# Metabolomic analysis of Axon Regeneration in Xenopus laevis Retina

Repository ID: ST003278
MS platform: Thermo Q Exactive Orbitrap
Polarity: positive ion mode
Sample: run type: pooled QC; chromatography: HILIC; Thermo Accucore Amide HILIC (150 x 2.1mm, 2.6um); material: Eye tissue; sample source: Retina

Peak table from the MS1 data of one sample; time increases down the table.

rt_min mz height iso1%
1.09 641.3655 5.2e5 -
1.09 453.2091 5.2e5 -
1.09 586.4517 5.2e5 -
1.09 581.3654 5.1e5 37
1.09 587.2742 5.1e5 -
1.09 356.2636 5.1e5 -
1.09 591.3863 5.1e5 35
1.09 614.4828 5.0e5 39
1.09 571.3002 5.0e5 -
1.09 313.3209 4.9e5 -
1.09 348.3257 4.9e5 -
1.09 221.0741 4.9e5 -
1.09 675.3266 4.8e5 -
1.09 600.4672 4.7e5 -
1.09 270.2789 4.7e5 -
1.09 444.3159 4.7e5 -
1.09 547.3810 4.6e5 -
1.09 100.1125 4.5e5 -
1.09 271.2741 4.5e5 -
1.09 203.1753 4.4e5 -
1.09 312.2893 4.4e5 -
1.09 615.3263 4.3e5 -
1.09 519.3289 4.3e5 -
1.09 561.3966 4.2e5 -
1.09 208.1178 4.2e5 -
1.09 352.3052 4.1e5 -
1.09 481.2613 4.1e5 -
1.09 533.3446 4.1e5 -
1.09 127.1231 4.1e5 -
1.09 231.1270 4.1e5 -
1.09 296.2944 4.1e5 -
1.09 533.3653 4.1e5 -
1.09 563.3550 4.0e5 -
1.09 299.3054 4.0e5 -
1.09 497.2353 3.9e5 -
1.09 277.0774 3.8e5 -
1.09 285.2897 3.8e5 -
1.09 121.9746 3.8e5 -
1.09 708.4883 3.8e5 35
1.09 421.2324 3.7e5 -
1.09 475.3026 3.7e5 -
1.09 357.2607 3.7e5 -
1.09 155.1444 3.7e5 -
1.09 505.3131 3.7e5 -
1.09 242.2840 3.7e5 -
1.09 549.3392 3.7e5 -
1.09 685.3915 3.6e5 -
1.09 196.2058 3.6e5 -
1.09 477.3431 3.6e5 -
1.09 325.1540 3.6e5 -
1.09 572.4359 3.5e5 -
1.09 245.1104 3.5e5 -
1.09 118.1228 3.5e5 -
1.09 366.2918 3.5e5 -
1.09 527.4339 3.5e5 -
1.09 495.0898 3.5e5 -
1.09 509.2862 3.4e5 -
1.09 658.5091 3.4e5 19
1.09 69.0454 3.4e5 -
1.09 516.2951 3.4e5 -
1.09 543.2482 3.4e5 -
1.09 630.4779 3.3e5 -
1.09 659.3524 3.3e5 -
1.09 206.0787 3.3e5 -
1.09 577.3707 3.3e5 -
1.09 669.4176 3.3e5 -
1.09 591.4066 3.3e5 -
1.09 461.3479 3.2e5 -
1.09 277.0825 3.2e5 -
1.09 461.2865 3.2e5 -
1.09 368.4246 3.2e5 -
1.09 405.2455 3.0e5 -
1.09 635.4124 3.0e5 -
1.09 405.0529 3.0e5 -
1.09 102.1281 2.9e5 -
1.09 619.4383 2.9e5 -
1.09 338.2603 2.8e5 -
1.09 621.3972 2.8e5 -
1.09 513.4187 2.8e5 -
1.09 350.3259 2.8e5 -
1.09 616.4622 2.8e5 -
1.09 209.0741 2.7e5 -
1.09 405.2607 2.7e5 -
1.09 102.0553 2.7e5 -
1.09 285.3276 2.7e5 -
1.09 118.0864 2.6e5 -
1.09 489.3185 2.6e5 -
1.09 160.1331 2.6e5 -
1.09 461.2351 2.5e5 -
1.09 457.3495 2.5e5 -
1.09 258.2788 2.5e5 -
1.09 459.3078 2.5e5 -
1.09 408.3679 2.5e5 -
1.09 326.2532 2.5e5 -
1.09 270.3152 2.5e5 -
1.09 376.2584 2.5e5 -
1.09 114.1279 2.4e5 -
1.09 412.2535 2.4e5 -
1.09 719.3525 2.4e5 -
1.09 607.3811 2.4e5 -
1.09 633.2974 2.4e5 -
1.09 342.3364 2.4e5 -
1.09 417.2088 2.4e5 -
1.09 391.1932 2.3e5 -
1.09 296.2427 2.3e5 -
1.09 605.4225 2.3e5 -
1.09 355.2815 2.3e5 -
1.09 425.3660 2.3e5 -
1.09 455.3764 2.3e5 -
1.09 302.2193 2.3e5 -
1.09 703.3785 2.2e5 -
1.09 330.3150 2.2e5 -
1.09 577.3909 2.2e5 -
1.09 374.3412 2.2e5 -
1.09 511.0848 2.2e5 -
1.09 679.4387 2.2e5 -
1.09 347.1671 2.2e5 -
1.09 220.0794 2.2e5 -
1.09 116.1072 2.2e5 -
1.09 449.2715 2.2e5 -
1.09 431.2764 2.1e5 -
1.09 518.3101 2.1e5 -
1.09 308.0274 2.1e5 -
1.09 91.0546 2.1e5 -
1.09 541.2616 2.1e5 -
1.09 386.2378 2.1e5 -
1.09 295.0880 2.1e5 -
1.09 460.2533 2.1e5 -
1.09 111.0919 2.0e5 -
1.09 729.4179 2.0e5 -
1.09 447.2458 2.0e5 -
1.09 165.0479 2.0e5 -
1.09 90.0918 2.0e5 -
1.09 551.3547 1.9e5 -
1.09 663.4644 1.9e5 -
1.09 635.4332 1.9e5 -
1.09 593.3651 1.9e5 -
1.09 202.1799 1.9e5 -
1.09 509.2721 1.8e5 -
1.09 283.1260 1.8e5 -
1.09 297.1053 1.8e5 -
1.09 713.4440 1.8e5 -
1.09 270.1907 1.8e5 -
1.09 702.5351 1.8e5 -
1.09 148.0967 1.7e5 -
1.09 313.0823 1.7e5 -
1.09 479.0951 1.7e5 -
1.09 206.1021 1.7e5 -
1.09 477.2651 1.7e5 -
1.09 665.4229 1.7e5 -
1.09 608.3840 1.6e5 -
1.09 651.4071 1.6e5 -
1.09 674.5040 1.6e5 -
1.09 589.2709 1.6e5 -
1.09 275.1462 1.6e5 -
1.09 621.4177 1.6e5 -
1.09 71.0821 1.6e5 -
1.09 510.4357 1.6e5 -
1.09 688.5197 1.6e5 -
1.09 319.1723 1.5e5 -
1.09 243.1553 1.5e5 -
1.09 312.2375 1.5e5 -
1.11 644.4934 2.3e5 -
1.13 500.3057 1.6e5 -
1.13 532.3681 1.4e5 -
1.13 584.4720 1.3e5 -
1.13 660.4879 8.2e4 -
1.15 418.2899 8.8e4 -
1.16 87.0922 4.1e5 -
1.16 746.5607 8.4e4 -
1.18 277.1043 6.7e5 -
1.18 456.2796 2.1e5 -
1.18 488.3424 2.0e5 -
1.18 540.4250 1.4e5 -
1.18 215.1251 1.3e5 -
1.18 568.4562 9.9e4 -
1.41 284.3216 3.5e5 -
1.41 298.1281 2.5e5 -
1.41 371.2763 2.0e5 -
1.41 284.2129 1.9e5 -
1.41 431.2245 1.8e5 -
1.41 477.3428 1.6e5 -
1.41 519.3286 1.5e5 -
1.41 574.9097 1.3e5 -
1.41 280.1904 1.2e5 -
1.41 414.2147 1.1e5 -
1.41 709.4912 1.1e5 -
1.41 206.0763 1.1e5 -
1.41 298.3461 1.1e5 -
1.41 507.3280 1.0e5 -
1.41 230.2475 9.3e4 -
1.43 504.3369 9.6e5 -
1.43 465.2666 8.3e5 23
1.43 213.1524 8.0e5 -
1.43 207.0750 6.8e5 -
1.43 329.2357 6.4e5 -
1.43 342.1013 6.4e5 26
1.43 134.0793 5.2e5 -
1.43 597.3389 3.9e5 -
1.43 394.3521 3.8e5 -
